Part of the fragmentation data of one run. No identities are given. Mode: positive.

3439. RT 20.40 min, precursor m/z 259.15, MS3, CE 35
peak_list = [(213.055,8),(222.978,4),(241.093,100)]

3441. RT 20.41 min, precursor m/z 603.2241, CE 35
peak_list = [(231.009,2),(245.088,3),(263.025,3),(323.287,2),(325.135,2),(341.027,4),(364.186,7),(426.249,3),(442.184,3),(452.196,56),(453.253,3),(454.267,4),(470.080,100),(471.293,2),(567.273,6),(584.631,8),(585.345,31)]

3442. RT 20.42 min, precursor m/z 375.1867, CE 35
peak_list = [(225.063,16),(242.056,100),(242.964,2),(262.133,2),(357.185,15),(358.239,12)]

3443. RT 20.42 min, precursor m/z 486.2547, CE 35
peak_list = [(211.133,10),(226.042,4),(241.081,13),(258.104,71),(259.163,56),(276.096,39),(321.315,5),(339.202,15),(357.229,3),(373.230,100),(383.223,2),(399.049,6),(468.386,17),(469.370,5),(476.417,2)]

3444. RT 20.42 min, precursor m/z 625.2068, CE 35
peak_list = [(319.118,3),(335.285,5),(363.070,14),(386.379,3),(448.260,16),(464.326,18),(474.190,7),(475.391,2),(492.291,100),(493.332,5),(510.276,56),(511.376,8),(535.431,6),(563.365,2),(581.332,7),(606.664,2),(607.325,35),(608.286,11)]

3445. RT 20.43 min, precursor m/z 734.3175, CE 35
peak_list = [(432.316,26),(457.247,18),(502.536,11),(518.296,17),(560.293,43),(588.371,23),(603.237,100),(675.395,62),(690.541,17)]

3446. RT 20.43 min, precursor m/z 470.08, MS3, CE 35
peak_list = [(231.004,3),(323.122,3),(341.221,3),(426.213,4),(442.151,5),(452.246,100),(453.332,4)]

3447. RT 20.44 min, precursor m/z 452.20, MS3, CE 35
peak_list = [(213.066,15),(279.032,3),(306.021,5),(323.225,44),(424.064,4),(434.257,6),(435.227,100)]

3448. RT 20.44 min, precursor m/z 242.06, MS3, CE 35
peak_list = [(85.914,39),(131.038,14),(214.103,8),(225.076,100)]

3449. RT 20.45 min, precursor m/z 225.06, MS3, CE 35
peak_list = [(197.120,2),(208.078,100)]

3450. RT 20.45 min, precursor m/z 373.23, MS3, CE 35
peak_list = [(198.204,7),(226.051,100),(258.076,3),(259.142,5),(276.108,13),(355.451,11),(356.320,48)]

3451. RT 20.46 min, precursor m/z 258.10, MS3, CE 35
peak_list = [(82.894,18),(129.048,52),(148.009,2),(212.124,74),(240.099,100)]

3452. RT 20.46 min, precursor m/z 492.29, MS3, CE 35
peak_list = [(234.158,3),(262.201,5),(319.305,27),(335.274,23),(345.115,4),(363.129,100),(404.109,2),(448.318,65),(464.337,26),(474.269,40),(475.402,5)]

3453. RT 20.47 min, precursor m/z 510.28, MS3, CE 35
peak_list = [(234.091,3),(262.126,19),(280.116,4),(319.209,18),(335.199,34),(345.259,8),(363.205,100),(364.235,13),(381.231,58),(382.420,19),(448.325,3),(464.296,4),(466.296,37),(474.361,8),(475.275,4),(492.300,52),(493.360,26),(494.458,7)]

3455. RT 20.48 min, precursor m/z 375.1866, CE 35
peak_list = [(132.914,2),(225.136,17),(242.101,100),(243.146,3),(262.185,2),(357.144,15),(358.253,13)]

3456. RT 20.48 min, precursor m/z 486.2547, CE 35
peak_list = [(195.096,2),(210.996,10),(213.095,4),(222.938,3),(226.045,4),(240.969,19),(258.122,89),(259.162,57),(276.107,51),(321.257,6),(339.304,12),(356.238,3),(357.192,3),(373.281,100),(383.294,3),(398.746,3),(468.254,16),(469.275,5)]

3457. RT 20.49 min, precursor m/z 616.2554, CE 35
peak_list = [(368.230,9),(377.254,3),(451.257,8),(469.249,45),(580.295,8),(598.314,100)]

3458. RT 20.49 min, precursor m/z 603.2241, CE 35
peak_list = [(231.085,2),(245.158,2),(262.996,2),(341.136,2),(364.230,7),(442.150,2),(452.238,41),(453.202,13),(470.131,100),(471.157,22),(567.247,4),(585.266,27),(586.366,11)]

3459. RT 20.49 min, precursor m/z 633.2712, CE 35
peak_list = [(243.169,8),(260.208,12),(356.228,17),(371.248,2),(374.206,19),(389.156,2),(423.183,11),(440.983,13),(451.096,20),(459.189,9),(469.139,81),(487.161,100),(597.218,18),(598.305,3),(615.258,57),(616.302,3)]

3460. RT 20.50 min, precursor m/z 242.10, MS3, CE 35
peak_list = [(85.924,30),(131.046,16),(214.124,6),(225.000,100),(225.612,2)]

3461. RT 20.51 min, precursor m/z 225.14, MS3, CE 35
peak_list = [(197.061,2),(207.990,100)]

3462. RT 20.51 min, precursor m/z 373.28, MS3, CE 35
peak_list = [(115.045,3),(198.187,4),(226.098,100),(258.259,5),(259.227,4),(276.241,7),(286.290,3),(355.640,20),(356.361,57)]

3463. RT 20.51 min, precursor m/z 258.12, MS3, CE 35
peak_list = [(82.851,6),(110.951,2),(129.065,33),(147.944,4),(212.125,71),(240.207,100),(241.096,3)]

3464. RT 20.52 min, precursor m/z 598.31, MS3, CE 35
peak_list = [(314.254,2),(324.299,6),(341.238,15),(342.223,23),(359.270,11),(360.346,3),(368.376,3),(433.207,5),(451.243,3),(452.105,2),(469.531,6),(535.273,5),(552.294,4),(553.226,2),(563.293,18),(564.450,8),(580.291,49),(581.327,100)]

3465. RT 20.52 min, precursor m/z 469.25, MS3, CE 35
peak_list = [(212.102,17),(213.127,19),(230.124,14),(240.086,5),(368.304,6),(425.400,4),(434.103,6),(435.206,12),(441.352,4),(451.247,42),(452.297,100)]

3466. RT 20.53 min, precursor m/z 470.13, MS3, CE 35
peak_list = [(212.917,2),(341.169,4),(426.065,5),(442.094,5),(452.184,100),(453.334,3)]

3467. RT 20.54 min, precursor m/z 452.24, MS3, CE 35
peak_list = [(213.050,15),(222.049,7),(279.142,6),(304.980,2),(306.273,3),(323.150,46),(417.107,4),(424.366,6),(435.241,100),(436.135,2)]

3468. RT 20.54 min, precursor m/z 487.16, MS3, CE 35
peak_list = [(185.123,5),(242.915,28),(245.120,39),(374.468,4),(423.082,15),(440.988,11),(451.138,78),(459.478,27),(469.258,100)]

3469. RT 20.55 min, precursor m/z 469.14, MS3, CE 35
peak_list = [(197.119,4),(243.197,41),(245.252,3),(356.202,39),(423.075,90),(441.038,49),(451.075,100)]

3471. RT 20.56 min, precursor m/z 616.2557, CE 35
peak_list = [(368.203,11),(451.280,8),(469.235,49),(580.227,6),(598.352,100)]

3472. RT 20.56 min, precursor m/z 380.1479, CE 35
peak_list = [(147.992,3),(157.008,7),(205.002,23),(233.042,100),(362.083,4)]

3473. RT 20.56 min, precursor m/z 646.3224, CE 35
peak_list = [(226.279,5),(244.225,30),(314.154,8),(315.268,8),(331.950,4),(356.895,2),(385.181,4),(403.216,5),(446.321,6),(517.407,16),(610.475,2),(611.367,4),(628.384,100)]

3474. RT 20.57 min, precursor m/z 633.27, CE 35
peak_list = [(243.109,9),(245.110,3),(260.191,14),(328.139,2),(338.241,4),(356.105,12),(374.214,10),(389.172,3),(423.111,9),(441.020,11),(451.081,17),(459.224,8),(469.115,72),(487.203,100),(597.238,14),(598.265,4),(615.284,60)]

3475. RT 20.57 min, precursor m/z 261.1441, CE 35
peak_list = [(86.003,11),(130.015,5),(148.048,100),(215.127,7),(226.037,4),(243.075,31)]

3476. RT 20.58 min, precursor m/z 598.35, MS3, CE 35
peak_list = [(324.190,7),(341.293,11),(342.238,22),(359.297,7),(368.214,2),(433.374,2),(434.058,3),(451.342,4),(552.336,3),(563.262,16),(564.347,7),(580.340,30),(581.306,100)]

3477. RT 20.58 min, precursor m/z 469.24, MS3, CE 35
peak_list = [(212.072,15),(213.047,22),(230.104,12),(240.056,9),(368.196,10),(391.239,8),(434.269,7),(435.314,14),(441.285,4),(451.408,73),(452.223,100)]

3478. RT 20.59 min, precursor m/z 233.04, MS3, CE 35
peak_list = [(157.104,7),(185.126,3),(204.993,100)]

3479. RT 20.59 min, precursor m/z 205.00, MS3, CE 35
peak_list = [(157.021,100)]

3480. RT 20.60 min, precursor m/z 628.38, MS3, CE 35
peak_list = [(209.368,5),(226.122,37),(244.075,100),(275.035,6),(288.337,4),(297.255,10),(300.100,5),(314.107,28),(315.320,33),(356.969,13),(384.977,47),(446.209,5),(482.340,8),(503.562,4),(517.490,5),(557.174,4),(592.647,6),(610.452,21)]

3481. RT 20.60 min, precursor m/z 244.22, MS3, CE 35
peak_list = [(83.946,7),(101.210,4),(129.117,40),(147.120,32),(166.495,3),(181.071,7),(209.135,19),(226.237,100),(227.149,9)]

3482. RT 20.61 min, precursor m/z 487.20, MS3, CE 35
peak_list = [(243.180,33),(244.983,5),(356.150,21),(374.143,5),(423.416,14),(440.906,3),(450.989,37),(459.344,22),(469.230,100)]

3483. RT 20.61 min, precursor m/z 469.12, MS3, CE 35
peak_list = [(196.948,4),(224.811,3),(243.150,24),(356.168,17),(423.144,56),(433.568,3),(441.109,29),(451.130,100)]

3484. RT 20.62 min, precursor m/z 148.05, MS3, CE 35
peak_list = [(101.978,12),(129.934,100)]

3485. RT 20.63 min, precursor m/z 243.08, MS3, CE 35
peak_list = [(86.041,26),(96.978,3),(113.989,2),(129.988,2),(195.118,2),(199.251,11),(214.441,3),(215.165,100),(225.343,19),(226.059,77)]

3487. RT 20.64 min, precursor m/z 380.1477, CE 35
peak_list = [(148.067,4),(157.048,5),(205.056,23),(233.037,100),(362.234,3)]

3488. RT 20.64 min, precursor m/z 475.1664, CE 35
peak_list = [(213.074,8),(227.134,2),(245.020,18),(262.135,15),(263.095,16),(296.040,2),(324.081,23),(327.128,4),(328.137,3),(342.025,100),(439.291,3),(457.089,47)]

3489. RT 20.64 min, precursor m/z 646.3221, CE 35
peak_list = [(226.192,8),(244.172,33),(314.105,7),(315.171,7),(332.071,3),(385.207,3),(403.202,3),(446.333,9),(517.328,17),(611.404,4),(628.393,100)]

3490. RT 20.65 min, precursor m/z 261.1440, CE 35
peak_list = [(85.965,8),(130.058,6),(147.932,100),(215.139,4),(226.128,3),(243.144,27)]

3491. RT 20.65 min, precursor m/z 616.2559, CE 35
peak_list = [(368.168,10),(377.296,2),(451.252,8),(469.246,43),(580.225,7),(598.342,100)]

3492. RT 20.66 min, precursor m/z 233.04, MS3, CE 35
peak_list = [(157.016,6),(185.141,3),(205.005,100)]

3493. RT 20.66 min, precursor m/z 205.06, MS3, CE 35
peak_list = [(157.053,100)]

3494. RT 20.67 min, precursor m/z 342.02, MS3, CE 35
peak_list = [(129.985,3),(140.068,2),(168.889,3),(185.030,3),(194.959,4),(213.086,59),(280.122,87),(295.702,10),(298.127,19),(314.121,4),(324.110,100)]

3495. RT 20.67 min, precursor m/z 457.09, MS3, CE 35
peak_list = [(133.995,3),(210.940,4),(213.109,4),(229.232,3),(243.926,5),(245.088,100),(259.009,6),(263.027,4),(324.300,17),(342.108,10),(385.087,7),(386.244,4),(395.124,7),(411.014,10),(413.263,73),(421.490,4),(429.350,4),(439.234,91)]

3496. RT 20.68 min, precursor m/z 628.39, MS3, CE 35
peak_list = [(201.704,4),(211.287,3),(213.341,4),(226.154,25),(244.203,100),(261.170,4),(314.146,13),(315.377,16),(356.873,23),(385.126,43),(446.285,18),(482.329,3),(499.834,8),(562.477,8),(582.360,3),(593.274,6),(610.508,33),(611.452,10)]

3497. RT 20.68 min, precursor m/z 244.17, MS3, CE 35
peak_list = [(83.821,3),(129.051,17),(147.194,6),(181.203,16),(209.195,6),(226.239,100)]

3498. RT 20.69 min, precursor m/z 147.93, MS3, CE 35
peak_list = [(101.948,17),(129.991,100)]

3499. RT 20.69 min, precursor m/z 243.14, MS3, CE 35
peak_list = [(85.918,23),(113.948,3),(130.075,5),(195.314,2),(199.225,3),(215.061,68),(225.440,13),(226.174,100)]

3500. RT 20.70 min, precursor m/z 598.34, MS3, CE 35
peak_list = [(324.172,3),(341.244,11),(342.166,23),(359.277,12),(433.491,3),(451.300,4),(546.368,2),(552.334,5),(562.758,4),(563.362,14),(564.350,7),(580.297,27),(581.292,100)]

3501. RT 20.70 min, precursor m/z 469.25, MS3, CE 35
peak_list = [(212.148,13),(213.140,16),(230.178,3),(240.130,8),(351.410,3),(368.265,4),(407.298,2),(424.880,10),(434.210,3),(435.316,20),(451.268,43),(452.309,100)]

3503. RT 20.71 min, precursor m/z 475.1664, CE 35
peak_list = [(213.009,9),(245.111,14),(262.167,10),(263.203,14),(296.028,2),(324.057,22),(342.047,100),(439.241,4),(457.113,38)]

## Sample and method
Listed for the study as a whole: food metagenome, blank sample
Mass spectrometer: LTQ-FT (Thermo Fisher Scientific)
Sample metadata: food: Cheeses (processed); organism: food metagenome
Study: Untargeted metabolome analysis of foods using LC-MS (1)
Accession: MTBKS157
